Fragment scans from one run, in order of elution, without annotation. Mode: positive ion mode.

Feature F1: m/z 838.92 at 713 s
**top [over 70%]** 226.95
**high [30 to 70%]** 430.91,702.86
**mid [10 to 30%]** 158.96,227.96,362.92,431.92,566.89,634.87
**low [up to 10%]** 47.98,294.93,311.22,326.89,364.94,457.22,498.90,568.89,770.84

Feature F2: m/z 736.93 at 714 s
**top [over 70%]** 226.95
**high [30 to 70%]** 430.91
**mid [10 to 30%]** 72.83,158.96,227.95,362.93,410.15,431.91,522.59,566.89,634.87,672.63,701.42,706.43,736.57
**low [up to 10%]** 202.36,230.24,399.19

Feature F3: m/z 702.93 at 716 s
**top [over 70%]** 430.91
**high [30 to 70%]** 226.95,362.93
**mid [10 to 30%]** 158.96,498.90,566.89
**low [up to 10%]** 266.52,363.92,431.92,432.92,568.89,634.87,669.96,698.99,699.49,699.98,700.47,702.59

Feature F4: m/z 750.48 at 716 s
**top [over 70%]** 709.38
**high [30 to 70%]** 710.38,711.38
**mid [10 to 30%]** 158.96,712.38,746.85,747.85
**low [up to 10%]** 216.92,217.15,226.95,227.95,388.83,685.45,693.35,697.35,709.84,748.85,750.39

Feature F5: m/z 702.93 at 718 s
**top [over 70%]** 158.96,226.95,430.91
**high [30 to 70%]** 294.94,362.93,498.90
**mid [10 to 30%]** 228.97,431.92,433.31,495.27,496.27,551.32,566.88,701.41,702.59
**low [up to 10%]** 89.61,432.91,634.88

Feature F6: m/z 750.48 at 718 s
**top [over 70%]** 709.38
**high [30 to 70%]** 711.38
**mid [10 to 30%]** 226.95,226.98,430.90,522.61,685.44,710.38,712.38,747.85
**low [up to 10%]** 158.96,219.11,377.21,377.27,634.90,686.45,702.86,748.85

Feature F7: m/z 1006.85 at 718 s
**top [over 70%]** 226.95
**mid [10 to 30%]** 105.76,158.96,161.13,358.95,362.92,378.94,379.91,430.91,494.56,495.57,498.90,522.60,530.52,566.89,686.43,770.86,908.68

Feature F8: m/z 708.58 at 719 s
**top [over 70%]** 495.26,708.51
**high [30 to 70%]** 496.26,551.32,663.45,664.45
**mid [10 to 30%]** 226.95,439.21,440.20,497.27,552.33,607.39,665.46
**low [up to 10%]** 362.93,383.14,553.33,705.49,708.42

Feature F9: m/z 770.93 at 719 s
**top [over 70%]** 226.95
**high [30 to 70%]** 108.08,362.92,430.91,498.90
**mid [10 to 30%]** 158.96,228.95,294.94,566.89,634.87,702.86
**low [up to 10%]** 57.06,159.97,226.92,391.20,473.06,692.47,707.64

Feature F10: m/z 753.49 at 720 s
**top [over 70%]** 685.43
**high [30 to 70%]** 686.44,709.37,711.38
**mid [10 to 30%]** 226.95,687.44,710.38,712.38,753.42
**low [up to 10%]** 94.06,135.01,235.14,487.14,653.33,693.34,695.35,713.38,751.60

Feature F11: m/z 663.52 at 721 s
**top [over 70%]** 495.26,663.45
**high [30 to 70%]** 439.20,440.21,496.27,607.39
**mid [10 to 30%]** 158.96,226.95,252.88,262.18,362.93,383.14,430.91,439.28,551.33,608.39
**low [up to 10%]** 363.01,530.52

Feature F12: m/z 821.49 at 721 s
**top [over 70%]** 685.43
**high [30 to 70%]** 226.95,686.44
**mid [10 to 30%]** 157.08,160.11,161.11,163.12,227.96,362.92,687.44,818.61,821.59
**low [up to 10%]** 116.35,135.09,289.13,385.18,489.83,818.71

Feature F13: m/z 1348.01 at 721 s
**top [over 70%]** 685.43
**high [30 to 70%]** 686.43
**mid [10 to 30%]** 226.95,687.44
**low [up to 10%]** 160.29,321.87,362.92,395.90,429.52,430.91,564.94,566.89,583.86,634.86,1112.09,1229.87,1347.88,1348.06

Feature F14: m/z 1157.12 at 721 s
**top [over 70%]** 494.56,495.57
**mid [10 to 30%]** 158.96,226.95,294.94,362.93,496.57,498.90,566.89,685.44
**low [up to 10%]** 270.97,282.33,336.93,477.32,565.46,653.06,828.81,1025.29

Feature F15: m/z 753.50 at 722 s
**top [over 70%]** 685.44
**high [30 to 70%]** 686.44
**mid [10 to 30%]** 226.95,687.44,709.38,710.39,711.38,753.43
**low [up to 10%]** 158.96,227.97,419.75,430.92,685.54,687.14,688.47,709.48,712.39,713.38

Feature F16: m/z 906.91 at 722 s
**top [over 70%]** 226.95
**high [30 to 70%]** 158.96,362.92
**mid [10 to 30%]** 245.10,430.91,547.27,566.90,575.27,576.27,634.87,661.30,662.30,702.86,770.85,838.84,885.52,903.57,904.57

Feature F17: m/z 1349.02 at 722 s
**top [over 70%]** 685.44
**high [30 to 70%]** 686.44
**mid [10 to 30%]** 226.95,687.44,1348.90
**low [up to 10%]** 158.97,294.95,430.92,434.27,566.89,685.91,690.46,701.40,703.43,726.48,1022.26,1314.76,1348.78

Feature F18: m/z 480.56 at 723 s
**top [over 70%]** 480.51
**low [up to 10%]** 49.98,109.61,194.06,228.23,229.23,242.24,256.26,257.26,313.33,325.49,338.13,345.90,406.73,442.30,477.97,478.28,480.19

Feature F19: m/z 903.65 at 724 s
**top [over 70%]** 226.95
**mid [10 to 30%]** 158.96,241.17,362.92,498.91,547.27,566.88,575.26,634.87,685.43,702.86,770.85,901.59,903.57
**low [up to 10%]** 516.27,575.27,661.31,703.85

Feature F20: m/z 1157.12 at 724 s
**top [over 70%]** 494.57
**high [30 to 70%]** 226.95,495.57
**mid [10 to 30%]** 496.57,498.90,634.88,686.43
**low [up to 10%]** 333.97,348.98,420.88,472.89,496.67,497.22,540.89,685.43,955.71,1124.25,1157.02

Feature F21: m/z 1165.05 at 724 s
**top [over 70%]** 685.43
**high [30 to 70%]** 686.43
**mid [10 to 30%]** 226.95,362.93,687.44
**low [up to 10%]** 194.57,259.09,422.89,430.91,437.20,488.97,498.90,505.43,508.54,558.79,686.17,686.65,723.85

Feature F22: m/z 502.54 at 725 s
**top [over 70%]** 502.49
**mid [10 to 30%]** 226.95,500.51
**low [up to 10%]** 141.47,151.12,158.96,184.89,205.62,284.85,296.99,301.17,312.46,428.17,430.92,431.91,437.24,500.03,500.37

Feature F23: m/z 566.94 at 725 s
**top [over 70%]** 226.95,362.92
**high [30 to 70%]** 158.96,294.94,430.91
**mid [10 to 30%]** 54.42,90.97,158.82,159.62,227.95,282.31,363.93,498.90,502.50,533.33,564.62,566.62
**low [up to 10%]** 399.20

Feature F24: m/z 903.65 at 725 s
**top [over 70%]** 226.95
**high [30 to 70%]** 575.26
**mid [10 to 30%]** 158.96,283.27,294.94,362.92,430.91,498.90,547.27,566.88,576.26,634.88,661.29,662.30,702.86,770.84,886.59,903.56

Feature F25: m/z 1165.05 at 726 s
**top [over 70%]** 685.43
**high [30 to 70%]** 686.42
**mid [10 to 30%]** 226.95,294.93,430.91,549.24,687.46,1017.83,1097.79,1164.93
**low [up to 10%]** 420.89,422.90,498.90,566.89,726.45,1002.32,1098.38,1134.76

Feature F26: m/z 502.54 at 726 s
**top [over 70%]** 502.49
**mid [10 to 30%]** 500.53
**low [up to 10%]** 160.97,226.95,227.95,228.95,232.93,243.94,254.14,294.93,325.29,333.12,362.93,383.46,500.41,502.34,502.39,502.88

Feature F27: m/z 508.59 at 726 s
**top [over 70%]** 508.54
**mid [10 to 30%]** 256.26
**low [up to 10%]** 90.64,158.96,227.22,240.27,256.30,257.26,268.30,284.29,285.28,312.32,437.86,463.71,472.24,505.50,506.50,508.47

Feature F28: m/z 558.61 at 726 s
**top [over 70%]** 558.55
**mid [10 to 30%]** 216.92,226.95
**low [up to 10%]** 133.08,150.47,159.97,226.85,299.13,357.15,420.88,524.23,526.31,555.34,555.84,556.36,556.56,556.86,558.66

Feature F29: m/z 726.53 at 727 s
**top [over 70%]** 685.43
**high [30 to 70%]** 686.44
**mid [10 to 30%]** 687.44

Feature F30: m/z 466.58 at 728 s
**top [over 70%]** 466.64
**low [up to 10%]** 99.14,181.18,214.30,227.00,242.34,262.45,267.03,268.30,268.37,287.81,290.94,357.58,397.12,422.31,435.28,463.91,466.73

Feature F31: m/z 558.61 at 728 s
**top [over 70%]** 558.69
**mid [10 to 30%]** 352.97
**low [up to 10%]** 216.98,227.00,234.21,266.34,336.45,336.63,348.23,353.02,421.36,444.99,467.49,480.62,481.65,546.40,555.48,556.70

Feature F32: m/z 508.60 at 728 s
**top [over 70%]** 508.67,508.70
**mid [10 to 30%]** 256.32,284.36
**low [up to 10%]** 200.26,227.01,229.65,282.78,293.39,325.24,371.25,373.05,392.98,397.33,439.25,469.91,505.64,506.66

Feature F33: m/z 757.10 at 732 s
**top [over 70%]** 757.03
**high [30 to 70%]** 226.95
**mid [10 to 30%]** 216.92,362.92,430.91,498.89,624.84,685.43,712.38
**low [up to 10%]** 273.15,277.18,296.93,488.87,549.09,753.51,755.03,756.82,757.42

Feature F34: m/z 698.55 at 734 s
**top [over 70%]** 226.95
**high [30 to 70%]** 430.91
**mid [10 to 30%]** 158.96,294.94,498.90,566.89,634.89,698.49
**low [up to 10%]** 174.93,287.05,301.22,327.23,362.92,539.97,558.85,690.32,696.65,698.63

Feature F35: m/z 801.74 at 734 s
**top [over 70%]** 226.95
**high [30 to 70%]** 158.97
**mid [10 to 30%]** 84.30,155.55,158.99,279.20,294.94,362.93,430.91,430.96,498.90,573.45,624.84,634.88,702.87,801.66
**low [up to 10%]** 522.59,801.75

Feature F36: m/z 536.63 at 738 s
**top [over 70%]** 536.58
**mid [10 to 30%]** 284.29
**low [up to 10%]** 226.95,254.29,265.97,283.32,285.30,306.91,321.89,337.35,453.79,492.55,514.70,525.67,533.58,534.49,534.57,536.51

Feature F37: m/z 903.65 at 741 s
**top [over 70%]** 226.95
**high [30 to 70%]** 294.94,430.91,702.86,770.85
**mid [10 to 30%]** 158.96,362.93,406.96,498.90,520.24,547.12,566.88,576.27,591.26,634.88,635.88,838.84,903.56

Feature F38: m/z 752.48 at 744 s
**top [over 70%]** 709.38
**high [30 to 70%]** 226.95,710.39,711.38
**mid [10 to 30%]** 158.96,311.17,362.92,510.89,634.89,655.31,685.44,686.44,687.44,693.34,712.38,713.38,748.86,749.53

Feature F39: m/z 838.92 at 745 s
**top [over 70%]** 226.95
**high [30 to 70%]** 362.93,430.91,566.89,702.86
**mid [10 to 30%]** 294.94,498.90,634.88,770.86
**low [up to 10%]** 77.13,158.96,291.20,364.16,585.46,703.86,836.57,838.57,838.83

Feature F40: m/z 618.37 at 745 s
**top [over 70%]** 577.29
**high [30 to 70%]** 315.06,333.07,521.22,522.23
**mid [10 to 30%]** 317.06,318.06,334.07,335.06,336.07,523.22,524.23,578.29,579.29,580.29,615.58
**low [up to 10%]** 226.95,616.58

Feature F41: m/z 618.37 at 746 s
**top [over 70%]** 315.06,333.07,577.29,578.29
**high [30 to 70%]** 317.06,335.07,521.22,523.22,579.29
**mid [10 to 30%]** 299.03,316.06,334.07,430.91,522.22,524.22,563.25,580.29,615.58

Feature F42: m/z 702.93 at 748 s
**top [over 70%]** 226.95,430.91
**high [30 to 70%]** 158.96,362.93
**mid [10 to 30%]** 294.94,498.90,566.89
**low [up to 10%]** 227.95,431.92,432.92,567.89,568.89,634.88,663.45,699.49,699.99,701.39,702.57

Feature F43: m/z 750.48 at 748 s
**top [over 70%]** 709.38
**high [30 to 70%]** 226.95,710.38,711.38,712.38
**mid [10 to 30%]** 362.93,494.56,710.56,713.38,746.84
**low [up to 10%]** 108.35,320.89,430.92,447.91,466.54,654.02,709.60,747.85

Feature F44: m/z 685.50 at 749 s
**top [over 70%]** 685.43
**low [up to 10%]** 147.06,158.96,226.95,254.12,265.96,284.28,362.93,430.92,453.32,470.35,472.92,484.16,522.60,650.38,650.42,683.43,685.56

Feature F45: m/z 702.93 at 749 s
**top [over 70%]** 226.95
**high [30 to 70%]** 158.96,362.93,430.91
**mid [10 to 30%]** 431.92,498.90,566.89
**low [up to 10%]** 57.13,90.98,212.33,242.92,294.94,346.16,548.39,634.87,698.98,699.49,701.39

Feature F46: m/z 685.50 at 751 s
**top [over 70%]** 685.50
**low [up to 10%]** 151.13,187.54,226.97,247.98,283.30,362.96,420.94,430.95,431.02,433.39,465.26,495.30,527.49,593.69,619.63,655.10,685.39

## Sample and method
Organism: Cyanobacteria
Acquired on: maXis
Preparation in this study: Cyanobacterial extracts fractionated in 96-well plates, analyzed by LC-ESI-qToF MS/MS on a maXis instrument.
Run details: method: LC-ESI-qToF MS/MS, maXis
Project: Cyanobacteria
Accession: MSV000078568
